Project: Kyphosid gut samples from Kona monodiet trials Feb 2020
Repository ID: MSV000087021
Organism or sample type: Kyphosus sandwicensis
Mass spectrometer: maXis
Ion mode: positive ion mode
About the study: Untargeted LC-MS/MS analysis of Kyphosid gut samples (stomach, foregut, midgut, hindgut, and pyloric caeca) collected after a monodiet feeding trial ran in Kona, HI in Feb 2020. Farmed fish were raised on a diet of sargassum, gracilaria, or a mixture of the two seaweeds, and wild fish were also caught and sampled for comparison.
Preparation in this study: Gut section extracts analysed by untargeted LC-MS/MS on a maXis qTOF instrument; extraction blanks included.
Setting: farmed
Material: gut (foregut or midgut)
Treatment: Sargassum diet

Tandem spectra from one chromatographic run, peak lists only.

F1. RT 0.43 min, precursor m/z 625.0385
622.029;1000|623.032;183|540.006;116|477.989;48|558.018;39|475.994;28|455.988;27|393.970;25

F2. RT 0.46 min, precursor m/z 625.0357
622.029;1000|623.032;192|540.006;136|477.989;50|558.017;44|393.970;28|475.995;28|455.987;26

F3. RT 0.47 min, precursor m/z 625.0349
622.029;1000|623.032;183|540.007;125|477.990;54|558.017;43|393.971;33|475.993;33|455.987;26

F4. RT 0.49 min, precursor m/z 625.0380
622.029;1000|623.032;183|540.006;116|477.990;48|558.017;37|393.971;27|475.993;24|455.988;24

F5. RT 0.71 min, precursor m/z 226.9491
175.115;1000|150.053;290|128.014;243|182.077;219|147.107;188|132.096;175|128.980;162|192.998;162|137.040;160|174.987;159|146.991;155|125.980;148|165.003;136|165.050;118

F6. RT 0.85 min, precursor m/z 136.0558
119.028;1000|110.027;400|136.055;264|94.031;123|92.015;121|82.030;95|120.030;45|120.013;25|109.044;23

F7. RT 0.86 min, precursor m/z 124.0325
124.032;1000|80.039;794|78.024;419|96.036;195|79.028;89|81.042;64|111.022;63|106.023;40|113.001;39|122.016;36|84.070;34|97.039;25

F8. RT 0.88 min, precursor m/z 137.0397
119.028;1000|137.039;838|110.027;538|94.031;189|92.016;147|82.030;102|120.030;58|120.013;48|91.045;42|111.030;33|107.041;25|109.043;23

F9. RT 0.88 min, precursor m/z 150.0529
135.024;1000|110.027;870|136.009;184|110.967;119|128.979;99|128.039;70|146.991;66|80.015;64|134.042;61|92.999;57|107.029;53|108.012;44|133.027;42|80.999;37

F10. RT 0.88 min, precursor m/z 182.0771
91.045;1000|136.069;563|119.042;554|123.037;402|95.041;393|107.041;170|92.048;75|118.057;66|147.039;66|137.073;58|120.046;52|109.057;37|124.041;35|103.045;33

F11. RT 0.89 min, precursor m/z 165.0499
95.040;1000|123.037;455|91.045;396|119.042;316|77.029;252|84.950;91|103.046;86|105.037;81|109.057;70|120.047;63|96.044;56|149.041;55|94.032;47|110.064;33

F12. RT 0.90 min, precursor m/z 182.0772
91.045;1000|119.042;521|136.070;495|95.040;394|123.037;373|107.041;165|92.049;73|118.058;60|147.039;57|137.072;47|120.045;46|77.029;44|109.057;34|124.040;30

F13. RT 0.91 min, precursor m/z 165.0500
95.041;1000|91.045;548|123.037;456|119.042;381|77.028;190|84.950;105|96.044;104|120.048;100|105.036;68|94.032;66|92.049;60|103.046;59|124.041;53|149.039;41

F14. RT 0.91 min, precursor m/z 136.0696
91.045;1000|107.041;611|119.028;87|92.049;86|119.040;82|94.031;68|117.051;59|110.025;45|118.057;40|108.048;26|136.068;24|119.068;22|93.053;21

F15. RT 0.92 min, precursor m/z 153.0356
110.027;1000|136.008;519|153.034;260|135.023;99|108.012;93|82.032;73|80.998;66|137.014;51|110.006;49

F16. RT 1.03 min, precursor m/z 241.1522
241.152;1000|196.092;113|84.071;106|136.069;80|168.097;69|98.087;48|140.028;44|156.072;40|84.034;34|112.030;32|128.981;32|128.099;31|112.071;31

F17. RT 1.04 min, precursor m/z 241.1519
241.153;1000|110.064;122|84.072;109|196.095;102|112.031;80|128.100;66|197.095;60|119.044;59|123.038;57|136.073;52|94.019;48|137.073;46|140.030;38|121.092;37

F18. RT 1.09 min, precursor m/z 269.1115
152.051;1000|110.063;746|136.069;440|165.050;408|135.023;269|123.037;222|137.040;173|119.043;152|153.041;102|84.072;90|148.072;76|147.037;75|83.051;67|120.044;54

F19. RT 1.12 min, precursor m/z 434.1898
434.187;1000|169.093;680|201.065;483|127.080;269|392.178;189|416.176;140|323.158;114|183.109;107|240.170;106|272.142;104|374.165;95|187.067;93|267.180;89|84.034;85

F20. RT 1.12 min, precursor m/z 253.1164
137.040;1000|136.068;408|120.074;223|165.050;197|119.042;173|123.037;146|91.045;96|138.043;89|110.063;83|137.073;69|84.071;68|121.077;53|147.039;53|182.075;51

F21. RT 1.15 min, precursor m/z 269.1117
136.070;1000|152.052;841|110.064;500|165.050;436|123.037;281|135.025;147|182.076;134|137.072;115|147.038;113|119.042;105|153.035;67|93.035;66|166.056;59|178.083;54

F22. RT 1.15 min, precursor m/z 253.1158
137.039;1000|136.069;416|123.037;179|165.048;167|120.073;139|138.043;107|119.043;76|147.039;69|158.087;59|110.064;51|86.087;43|84.035;42|178.128;38

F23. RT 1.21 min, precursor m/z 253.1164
136.070;1000|165.049;723|123.037;417|137.040;380|120.073;306|147.039;183|119.042;179|182.077;143|95.041;130|91.046;116|166.053;87|84.071;86|137.072;79|103.046;78

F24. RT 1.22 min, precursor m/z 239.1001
136.070;1000|112.032;506|165.049;330|119.042;286|140.029;246|123.037;201|94.019;175|122.017;132|91.046;111|147.038;95|84.071;73|182.078;68|137.073;65|113.036;59

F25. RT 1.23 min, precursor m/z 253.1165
136.069;1000|165.050;482|123.037;359|119.043;290|147.037;145|120.074;113|182.077;99|137.039;99|91.045;82|110.063;80|166.054;77|120.046;72|148.041;69|95.041;51

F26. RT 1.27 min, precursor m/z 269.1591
120.074;1000|110.063;849|103.046;152|134.088;88|121.077;84|156.073;78|133.026;68|178.127;58|91.045;56|175.113;55|93.036;52

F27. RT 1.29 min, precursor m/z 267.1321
120.074;1000|110.063;494|103.045;110|121.077;97|156.072;58|84.072;54|93.035;52|111.066;47|134.090;47

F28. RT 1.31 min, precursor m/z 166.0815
120.074;1000|103.046;750|121.077;106|91.045;78|104.050;68|93.061;64|79.044;45|77.029;22|119.066;21|84.949;20

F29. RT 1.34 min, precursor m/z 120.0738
103.046;1000|77.028;338|91.046;312|104.048;176|120.073;158|105.036;100|102.037;69|118.057;47|92.050;45

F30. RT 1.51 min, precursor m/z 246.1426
141.096;1000|110.016;752|113.100;742|166.081;687|124.032;217|87.046;157|98.016;154|86.088;137|85.030;132|142.105;97|114.102;91|155.113;71|200.139;69|212.087;68

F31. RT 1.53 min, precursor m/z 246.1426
141.096;1000|113.100;702|110.016;472|166.081;338|86.087;210|212.089;170|124.032;116|85.031;106|98.015;101|142.099;89|87.046;88|155.113;65|84.071;65|111.020;61

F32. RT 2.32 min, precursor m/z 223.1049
120.073;1000|103.045;103|166.083;102|121.077;62|97.961;41

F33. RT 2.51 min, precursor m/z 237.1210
120.073;1000|166.081;140|121.076;101|103.045;52|131.043;33

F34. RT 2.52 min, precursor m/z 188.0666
118.058;1000|143.067;636|115.047;310|146.054;290|142.059;205|117.052;205|144.075;193|91.045;191|170.056;75|116.052;68|119.061;59|128.042;29|155.056;28|89.029;27

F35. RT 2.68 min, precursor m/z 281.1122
120.074;1000|166.082;145|200.068;112|175.081;102|91.045;90|121.078;69|172.070;69|144.074;66|103.046;54|88.031;45|149.054;43|86.087;39

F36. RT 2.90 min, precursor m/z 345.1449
136.070;1000|119.042;212|137.071;179|145.012;87|91.046;80|163.021;72|86.086;63|126.999;60|92.050;54|162.050;54|251.080;51

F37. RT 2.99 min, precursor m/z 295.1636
120.073;1000|86.087;317|166.081;271|84.034;252|136.069;205|165.051;89|163.022;76|121.076;74|149.054;68|147.037;64|129.096;51|127.002;45|186.088;40

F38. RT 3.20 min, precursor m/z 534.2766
173.124;1000|201.120;743|229.115;300|217.078;219|202.123;214|86.087;184|217.116;152|187.103;124|300.193;112|136.068;110|129.098;90|159.108;90|215.104;84|255.168;82

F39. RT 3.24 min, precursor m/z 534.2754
201.119;1000|173.124;940|229.114;358|217.077;333|187.104;332|86.087;204|213.084;187|217.114;185|185.090;166|300.191;155|244.127;141|129.094;130|394.162;117|189.087;110

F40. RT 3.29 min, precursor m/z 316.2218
86.087;1000|199.177;197|84.072;113|129.096;96|203.133;93|120.076;83|213.157;74|110.063;65|84.037;62|173.126;58|102.046;53|240.137;52|116.061;50|141.098;49

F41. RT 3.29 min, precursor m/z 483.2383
136.069;1000|203.099;325|249.158;304|159.108;214|187.102;171|185.163;168|209.138;156|86.086;138|110.063;133|213.156;124|120.073;121|175.112;118|91.046;104|102.045;103

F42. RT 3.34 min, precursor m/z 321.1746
110.063;1000|156.072;897|188.066;591|172.111;446|86.087;307|146.055;294|249.096;271|221.101;258|130.059;229|267.107;205|104.045;175|217.133;150|248.112;146|176.078;121

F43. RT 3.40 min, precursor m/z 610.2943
363.188;1000|258.144;683|244.090;487|288.082;454|329.181;414|129.059;393|147.107;390|462.260;358|359.120;352|171.110;343|533.296;333|231.059;330|313.111;326|173.051;305

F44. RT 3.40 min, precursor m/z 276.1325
188.067;1000|146.054;698|144.075;181|189.070;147|159.087;99|132.074;98|147.057;90|170.055;86|118.058;81|120.073;54|110.063;53|130.058;43|142.058;43|205.096;37

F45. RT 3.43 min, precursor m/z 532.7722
156.072;1000|253.127;912|185.160;683|235.117;535|86.087;494|102.047;185|201.119;182|254.131;155|110.063;149|229.116;136|136.070;135|172.068;135|301.113;135|187.067;124

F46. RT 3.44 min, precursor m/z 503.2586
129.095;1000|130.079;618|201.082;412|86.087;372|147.071;302|173.125;284|201.120;281|175.104;280|136.069;269|185.162;260|157.091;255|215.136;250|240.133;237|217.078;235

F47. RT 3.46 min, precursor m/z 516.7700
86.087;1000|185.160;938|213.156;826|143.112;775|171.108;637|201.120;415|173.125;319|189.083;315|215.137;310|175.113;290|187.068;278|274.139;275|207.095;265|157.128;261

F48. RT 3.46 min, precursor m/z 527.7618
145.092;1000|156.072;470|173.087;422|110.064;375|244.089;219|86.087;212|129.096;197|212.098;195|102.046;190|101.062;176|201.082;171|255.145;167|258.108;166|199.105;143

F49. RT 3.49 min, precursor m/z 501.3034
214.152;1000|147.071;945|197.125;637|196.141;624|242.148;520|260.158;476|86.087;408|224.136;395|120.074;320|130.043;299|483.292;198|355.231;194|129.060;130|215.153;121

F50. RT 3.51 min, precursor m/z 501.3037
214.151;1000|120.073;806|147.071;665|197.125;549|86.087;533|196.141;515|224.137;450|242.147;410|260.159;383|130.043;349|150.054;310|235.107;239|263.101;226|237.086;222

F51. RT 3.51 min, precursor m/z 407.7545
86.087;1000|172.104;303|200.097;245|313.188;242|258.144;240|120.073;224|130.079;214|84.072;205|242.150;204|201.118;204|136.068;193|147.107;189|129.096;173|155.076;161

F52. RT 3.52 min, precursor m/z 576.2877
215.136;1000|86.087;427|229.116;421|243.132;389|201.120;254|187.140;231|244.090;191|173.124;177|221.074;165|197.124;155|216.139;144|187.103;143|244.126;139|186.121;112

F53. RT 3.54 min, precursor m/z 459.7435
243.085;1000|359.133;687|439.102;562|86.087;319|187.140;215|341.123;208|360.138;189|243.130;185|197.125;177|457.110;175|414.107;174|440.101;173|215.135;163|377.144;159

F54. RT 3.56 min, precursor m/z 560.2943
215.135;1000|243.132;773|201.083;416|86.087;405|201.119;365|187.103;354|197.125;293|185.125;288|229.116;287|244.090;262|157.128;203|215.098;195|216.096;195|225.120;180

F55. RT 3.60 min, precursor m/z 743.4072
528.278;1000|215.136;733|457.241;694|214.116;520|370.207;447|342.213;432|743.405;401|368.192;383|386.204;365|315.167;353|261.118;310|511.253;298|529.284;297|186.119;296

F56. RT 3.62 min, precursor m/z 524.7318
219.076;1000|171.071;828|86.087;445|120.074;389|136.069;321|247.073;320|201.118;314|187.140;312|175.113;305|229.152;263|515.230;226|169.127;198|251.116;198|185.090;197

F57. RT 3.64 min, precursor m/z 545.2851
127.080;1000|175.086;999|203.081;632|201.084;609|173.087;326|272.123;320|143.112;220|86.087;197|317.218;194|517.297;191|147.107;189|129.096;182|200.134;177|258.108;165

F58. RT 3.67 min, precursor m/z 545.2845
127.079;1000|175.085;783|201.083;665|203.081;386|173.087;335|215.136;310|272.121;305|86.086;299|143.111;214|147.107;202|187.140;202|171.108;185|317.217;181|258.106;161

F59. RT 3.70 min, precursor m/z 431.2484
86.087;1000|215.135;735|197.124;618|143.113;499|173.125;473|157.127;357|243.132;345|201.119;321|136.069;303|183.109;299|255.143;265|229.115;252|200.135;235|251.101;215

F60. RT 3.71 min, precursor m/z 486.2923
229.151;1000|86.087;519|215.136;478|183.108;424|185.124;379|136.069;348|201.121;323|200.136;305|155.076;285|120.073;283|230.154;274|157.129;271|129.095;245|229.116;241
